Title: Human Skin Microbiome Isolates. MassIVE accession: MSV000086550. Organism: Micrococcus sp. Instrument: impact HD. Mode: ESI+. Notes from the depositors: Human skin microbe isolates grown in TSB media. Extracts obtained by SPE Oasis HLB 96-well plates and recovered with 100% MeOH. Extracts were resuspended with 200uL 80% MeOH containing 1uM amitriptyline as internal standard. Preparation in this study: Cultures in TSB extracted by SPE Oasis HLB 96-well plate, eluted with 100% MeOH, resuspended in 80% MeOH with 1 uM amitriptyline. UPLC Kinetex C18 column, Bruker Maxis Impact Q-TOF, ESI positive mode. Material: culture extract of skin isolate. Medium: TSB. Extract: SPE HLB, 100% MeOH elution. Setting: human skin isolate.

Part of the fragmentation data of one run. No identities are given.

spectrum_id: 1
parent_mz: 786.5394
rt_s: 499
mz: [105.0422,106.0461,122.0708,123.0743,124.0608,125.0442,125.0622,439.2002,495.2640,496.2655,497.2655,551.3264,552.3296,553.3307,563.4639,607.3898,608.3953,609.3994,663.4524,664.4586,665.4641,784.5438]
intensity: [49,3,52,5,100,2,5,6,48,18,3,63,26,5,4,62,21,5,40,20,6,3]

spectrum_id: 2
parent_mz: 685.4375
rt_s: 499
mz: [685.4372]
intensity: [100]

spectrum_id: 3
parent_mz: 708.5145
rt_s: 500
mz: [383.1287,439.1985,440.1987,495.2625,496.2647,497.2673,551.3267,552.3288,553.3322,563.4660,607.3896,608.3920,609.4007,610.4052,663.4541,664.4554,665.4595,666.4648,705.3920]
intensity: [2,18,3,95,33,8,100,32,8,2,87,44,11,2,63,26,5,2,1]

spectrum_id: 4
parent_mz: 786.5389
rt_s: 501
mz: [79.0231,103.0250,105.0417,106.0462,122.0701,123.0704,124.0132,124.0605,125.0647,439.1984,495.2625,496.2657,497.2694,551.3281,552.3290,553.3398,607.3902,608.3919,609.3945,663.4542,664.4555,665.4614]
intensity: [3,3,61,5,62,10,3,100,4,12,52,14,4,60,23,3,61,20,5,50,21,5]

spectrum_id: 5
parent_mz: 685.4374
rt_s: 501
mz: [685.4373]
intensity: [100]

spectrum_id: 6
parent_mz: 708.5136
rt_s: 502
mz: [363.1620,383.1275,439.1977,440.2028,441.1955,495.2633,496.2656,497.2658,551.3284,552.3319,553.3325,563.4664,607.3909,608.3937,609.4000,610.4022,663.4542,664.4571,665.4579,666.4688,687.4674,708.5106]
intensity: [1,2,20,5,1,100,30,6,93,38,8,2,92,39,11,1,59,30,10,2,1,2]

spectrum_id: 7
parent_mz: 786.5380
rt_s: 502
mz: [103.0241,105.0414,106.0444,122.0700,123.0696,124.0608,125.0637,439.1955,440.1989,495.2633,496.2680,497.2654,551.3276,552.3323,553.3375,563.4611,607.3899,608.3964,609.3975,663.4543,664.4573,665.4594]
intensity: [2,53,6,42,6,100,6,8,3,32,15,3,59,22,2,4,63,30,4,40,21,5]

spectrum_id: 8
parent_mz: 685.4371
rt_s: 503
mz: [685.4371]
intensity: [100]

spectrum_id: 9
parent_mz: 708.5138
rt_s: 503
mz: [383.1340,439.2007,440.2017,441.2047,495.2633,496.2655,497.2704,551.3273,552.3309,553.3326,554.3382,563.4586,607.3920,608.3947,609.3976,610.4037,663.4553,664.4595,665.4606]
intensity: [2,17,6,1,91,30,4,100,38,7,1,1,82,37,6,2,57,28,7]

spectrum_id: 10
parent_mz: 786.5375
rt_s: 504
mz: [105.0419,106.0447,122.0705,123.0718,124.0146,124.0608,125.0457,125.0647,439.1969,495.2618,496.2653,497.2736,551.3282,552.3301,553.3378,607.3909,608.3953,609.4011,610.4057,663.4542,664.4549,665.4601]
intensity: [36,2,38,7,3,100,2,7,10,46,19,5,62,20,5,58,25,9,2,44,24,6]

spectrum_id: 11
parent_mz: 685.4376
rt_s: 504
mz: [685.4375]
intensity: [100]

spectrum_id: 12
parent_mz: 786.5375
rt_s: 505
mz: [105.0414,106.0451,122.0702,123.0718,124.0115,124.0609,125.0452,125.0622,439.2015,495.2623,496.2664,497.2657,551.3286,552.3309,553.3337,607.3918,608.3947,609.3962,663.4540,664.4624,665.4617,666.4717]
intensity: [33,4,35,5,2,100,2,9,6,39,13,3,57,17,3,59,26,6,39,21,4,2]

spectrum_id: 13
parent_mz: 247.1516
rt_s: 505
mz: [83.0289,107.0326,124.0609,125.0631,148.0632,165.0911]
intensity: [4,6,100,6,30,11]

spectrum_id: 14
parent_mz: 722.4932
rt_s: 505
mz: [439.1964,495.2634,496.2652,551.3268,552.3289,607.3911,608.3937,663.4544,664.4581,685.4373,686.4407,687.4419,703.4481]
intensity: [2,13,4,12,4,10,5,6,3,100,35,3,1]

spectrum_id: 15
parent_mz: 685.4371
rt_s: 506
mz: [685.4370]
intensity: [100]

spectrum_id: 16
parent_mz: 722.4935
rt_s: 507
mz: [439.1992,495.2633,496.2663,551.3260,552.3298,607.3911,608.3927,663.4553,664.4556,685.4373,686.4403,687.4435,703.4476]
intensity: [2,11,3,10,4,8,3,5,2,100,34,3,1]

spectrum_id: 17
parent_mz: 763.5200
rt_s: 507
mz: [100.0847,101.0419,102.0465,102.0976,439.2023,495.2629,496.2595,551.3226,552.3277,563.4692,607.3876,608.4017,663.4504,664.3223,664.4615]
intensity: [3,100,4,12,4,16,4,23,8,3,13,6,11,4,3]

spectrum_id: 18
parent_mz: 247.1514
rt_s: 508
mz: [83.0298,107.0324,124.0606,125.0644,148.0636,165.0911]
intensity: [5,6,100,4,34,10]

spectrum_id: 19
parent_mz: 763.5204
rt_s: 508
mz: [100.0845,101.0417,102.0434,102.0999,158.9464,495.2635,496.2612,551.3244,552.3295,607.3854,608.3956,663.4538,664.3093,664.4572]
intensity: [4,100,4,12,3,13,3,13,5,9,4,8,3,3]

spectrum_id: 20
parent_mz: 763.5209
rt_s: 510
mz: [98.0426,101.0423,102.0446,102.0982,495.2645,551.3297,552.3249,607.3938,608.3923,663.4502,664.3162]
intensity: [6,100,4,7,10,14,9,23,6,7,4]

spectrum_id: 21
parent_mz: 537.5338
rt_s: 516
mz: [90.9463,115.9356,158.9434,226.9347,254.2378,256.2498,257.2543,281.2823,282.2671,283.2711,284.2774,299.2934,300.2977,311.2859,318.7876,535.3145]
intensity: [2,3,4,1,2,5,2,14,100,20,3,17,6,4,2,2]

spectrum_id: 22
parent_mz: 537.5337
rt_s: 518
mz: [158.9436,237.0951,254.2346,256.2516,281.2808,282.2668,283.2689,284.2734,299.2950,300.2948,310.3010,311.2811,535.2782,537.5341]
intensity: [1,1,1,1,14,100,18,2,16,6,1,2,1,2]

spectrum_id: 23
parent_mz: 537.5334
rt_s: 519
mz: [158.9452,254.2317,256.2496,281.2821,282.2663,283.2701,284.2744,299.2943,300.2948,311.2825,535.3263]
intensity: [1,2,2,18,100,25,2,19,6,2,1]

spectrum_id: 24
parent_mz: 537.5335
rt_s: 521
mz: [90.9456,254.2299,256.2483,281.2821,282.2667,283.2697,284.2768,299.2932,300.2986,310.2998,311.2787,537.5316]
intensity: [1,1,1,17,100,25,3,19,6,2,2,3]

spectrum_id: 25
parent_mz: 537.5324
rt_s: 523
mz: [107.9390,158.9415,226.9343,254.2305,256.2482,281.2809,282.2666,283.2692,284.2772,299.2941,300.2972,310.2892,311.2812,537.5339]
intensity: [1,3,2,1,6,13,100,22,3,16,4,1,3,3]

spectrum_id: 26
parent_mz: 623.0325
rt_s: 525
mz: [269.9221,289.9296,311.9384,329.9457,331.9429,333.9370,351.9534,353.9444,371.9574,393.9646,395.9608,413.9670,415.9677,416.9640,455.9824,457.9816,475.9906,477.9862,540.0037,541.0068,558.0171,623.0318]
intensity: [5,8,7,6,14,6,9,6,5,27,7,10,19,5,15,8,26,42,100,9,34,84]

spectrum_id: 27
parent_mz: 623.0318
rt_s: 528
mz: [125.9663,267.9270,290.9122,329.9467,331.9412,333.9382,351.9519,352.9381,353.9450,393.9637,411.9810,413.9705,415.9680,455.9844,457.9860,475.9921,477.9861,478.9832,540.0047,541.0056,558.0148,623.0326]
intensity: [5,4,7,5,10,6,9,5,4,19,4,13,14,15,8,17,43,5,100,11,40,83]

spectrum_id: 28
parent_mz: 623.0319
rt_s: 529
mz: [287.9381,289.9274,291.9255,331.9445,333.9421,351.9490,352.9411,353.9485,373.9542,393.9632,413.9695,414.9526,415.9660,455.9832,457.9767,475.9893,477.9867,540.0048,541.0079,558.0107,559.0177,623.0320]
intensity: [6,6,8,12,6,10,5,5,5,24,16,5,14,23,7,17,34,100,10,36,6,83]

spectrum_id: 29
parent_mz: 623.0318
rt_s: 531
mz: [125.9657,186.9482,274.9159,289.9268,291.9240,331.9434,333.9428,351.9513,352.9367,353.9439,393.9626,413.9690,415.9640,455.9863,457.9874,475.9933,477.9862,540.0051,541.0076,558.0124,559.0117,623.0311]
intensity: [8,6,6,13,6,19,5,12,7,6,22,16,14,22,8,28,52,100,13,38,5,100]

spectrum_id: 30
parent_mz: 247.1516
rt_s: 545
mz: [83.0290,107.0323,120.0536,124.0605,125.0634,148.0638,149.0678,165.0915,189.0933]
intensity: [4,11,1,100,5,22,1,10,2]

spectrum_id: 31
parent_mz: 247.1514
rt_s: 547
mz: [66.0020,83.0269,107.0320,124.0609,125.0639,148.0634,149.0671,154.0537,165.0912,189.0952]
intensity: [1,2,11,100,5,17,2,1,8,1]

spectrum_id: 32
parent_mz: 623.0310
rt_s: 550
mz: [125.9647,269.9218,287.9351,289.9318,290.9182,311.9394,331.9425,333.9401,351.9517,353.9460,393.9637,395.9574,413.9699,415.9662,455.9818,457.9813,475.9896,477.9861,540.0044,541.0060,558.0154,623.0323]
intensity: [5,7,6,9,6,4,12,6,6,5,26,5,19,17,20,6,26,41,100,8,32,79]

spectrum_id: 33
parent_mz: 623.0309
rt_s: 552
mz: [125.9651,269.9260,287.9355,289.9324,291.9248,309.9389,331.9456,351.9512,373.9563,391.9680,393.9616,395.9601,413.9701,415.9677,455.9828,457.9803,475.9891,477.9837,540.0032,541.0085,558.0160,623.0311]
intensity: [5,5,6,6,5,6,16,12,5,5,24,5,12,15,26,7,27,38,100,9,28,82]

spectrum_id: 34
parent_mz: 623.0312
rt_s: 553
mz: [226.9348,269.9234,289.9303,291.9240,311.9339,329.9460,331.9451,351.9505,353.9429,373.9594,393.9638,413.9720,415.9665,455.9827,457.9767,475.9902,477.9840,478.9829,540.0042,541.0048,558.0168,623.0316]
intensity: [4,6,8,5,5,5,15,9,5,4,21,20,16,18,6,26,32,4,100,8,28,84]

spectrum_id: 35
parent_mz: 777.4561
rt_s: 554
mz: [81.0376,95.0549,109.0728,158.9413,200.9334,203.0324,218.8981,226.9361,243.9262,264.9933,283.0060,284.0089,285.0089,294.9239,301.0189,495.4369,496.4417,497.4437,517.4175,518.4183,535.4226,777.4532]
intensity: [1,3,3,5,7,2,1,4,1,4,100,7,2,1,2,26,10,4,2,1,2,11]

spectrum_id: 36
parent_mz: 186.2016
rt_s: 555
mz: [74.0639,142.1333,162.9690,184.0728,186.2014]
intensity: [13,11,7,6,100]

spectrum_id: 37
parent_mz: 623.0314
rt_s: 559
mz: [125.9663,274.9183,287.9345,289.9308,311.9364,329.9480,331.9452,351.9528,353.9462,373.9561,393.9637,395.9609,413.9718,415.9652,455.9820,457.9770,475.9890,477.9857,540.0035,541.0067,558.0146,623.0303]
intensity: [6,6,5,9,5,5,13,9,8,7,21,4,12,13,21,7,21,35,100,10,34,86]

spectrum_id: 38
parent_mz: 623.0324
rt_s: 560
mz: [125.9646,269.9225,289.9314,290.9157,329.9501,331.9445,333.9390,351.9515,353.9469,373.9570,393.9619,395.9585,413.9703,415.9660,455.9831,457.9791,475.9890,477.9853,540.0036,541.0060,558.0154,623.0305]
intensity: [5,6,11,5,6,16,4,10,5,5,25,6,20,18,25,8,25,43,100,9,38,76]

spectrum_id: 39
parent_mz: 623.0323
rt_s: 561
mz: [125.9648,269.9236,289.9312,290.9147,291.9265,329.9495,331.9445,333.9387,351.9519,353.9480,373.9563,393.9634,413.9702,415.9677,455.9827,457.9773,475.9900,477.9854,540.0031,541.0088,558.0148,623.0315]
intensity: [5,5,10,5,5,5,14,5,8,5,6,25,18,16,21,7,26,40,100,9,35,73]

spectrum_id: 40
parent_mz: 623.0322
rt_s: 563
mz: [125.9655,287.9339,289.9311,290.9137,291.9265,331.9436,333.9419,349.9547,351.9525,353.9462,393.9633,395.9577,413.9714,415.9669,455.9836,457.9799,475.9906,477.9864,540.0034,541.0060,558.0150,623.0314]
intensity: [6,4,8,5,6,13,5,5,10,7,22,4,14,15,22,6,24,36,100,9,34,86]

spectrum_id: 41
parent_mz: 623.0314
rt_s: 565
mz: [125.9653,269.9238,287.9356,289.9314,290.9146,329.9486,331.9441,351.9515,353.9459,373.9572,393.9638,395.9601,413.9704,415.9662,455.9820,457.9783,475.9899,477.9847,540.0039,541.0072,558.0145,623.0319]
intensity: [5,6,5,10,6,5,16,11,6,6,26,6,17,15,25,7,22,38,100,9,38,75]

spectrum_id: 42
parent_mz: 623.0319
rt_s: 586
mz: [269.9239,287.9355,289.9301,290.9140,291.9267,329.9484,331.9435,333.9393,351.9506,353.9461,373.9558,393.9634,413.9706,415.9661,455.9817,457.9781,475.9894,477.9845,540.0033,541.0061,558.0143,623.0313]
intensity: [5,5,9,4,4,4,13,5,9,5,4,23,16,14,21,7,24,40,100,9,34,81]

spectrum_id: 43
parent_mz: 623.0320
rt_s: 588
mz: [125.9657,269.9227,289.9311,290.9136,291.9273,329.9471,331.9440,351.9507,353.9460,373.9570,393.9636,395.9605,413.9710,415.9663,455.9828,457.9780,475.9891,477.9854,540.0037,541.0063,558.0148,623.0314]
intensity: [4,5,8,5,5,5,13,9,5,5,26,4,15,14,23,7,26,39,100,9,33,80]

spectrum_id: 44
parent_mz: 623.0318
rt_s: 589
mz: [125.9659,269.9240,287.9341,289.9310,291.9271,331.9440,333.9389,351.9512,353.9472,373.9555,393.9640,395.9595,413.9702,415.9657,455.9831,457.9774,475.9897,477.9853,540.0040,541.0053,558.0156,623.0315]
intensity: [4,6,4,8,5,12,4,10,6,5,24,5,16,13,21,7,25,39,100,9,34,78]

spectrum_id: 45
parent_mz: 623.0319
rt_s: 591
mz: [125.9654,269.9231,287.9344,289.9313,290.9148,291.9265,331.9436,333.9382,351.9511,353.9471,373.9572,393.9634,413.9704,415.9662,455.9824,457.9780,475.9897,477.9852,540.0037,541.0065,558.0143,623.0314]
intensity: [4,5,5,8,5,4,13,4,8,5,4,26,16,16,22,7,23,42,100,10,35,84]

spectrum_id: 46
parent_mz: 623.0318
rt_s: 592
mz: [125.9655,269.9240,287.9352,289.9317,290.9147,331.9436,333.9403,351.9500,353.9479,373.9576,393.9633,395.9585,413.9704,415.9659,455.9823,457.9771,475.9888,477.9850,540.0040,541.0058,558.0150,623.0311]
intensity: [5,5,5,8,4,13,5,10,5,5,27,5,18,15,21,7,25,39,100,10,33,78]
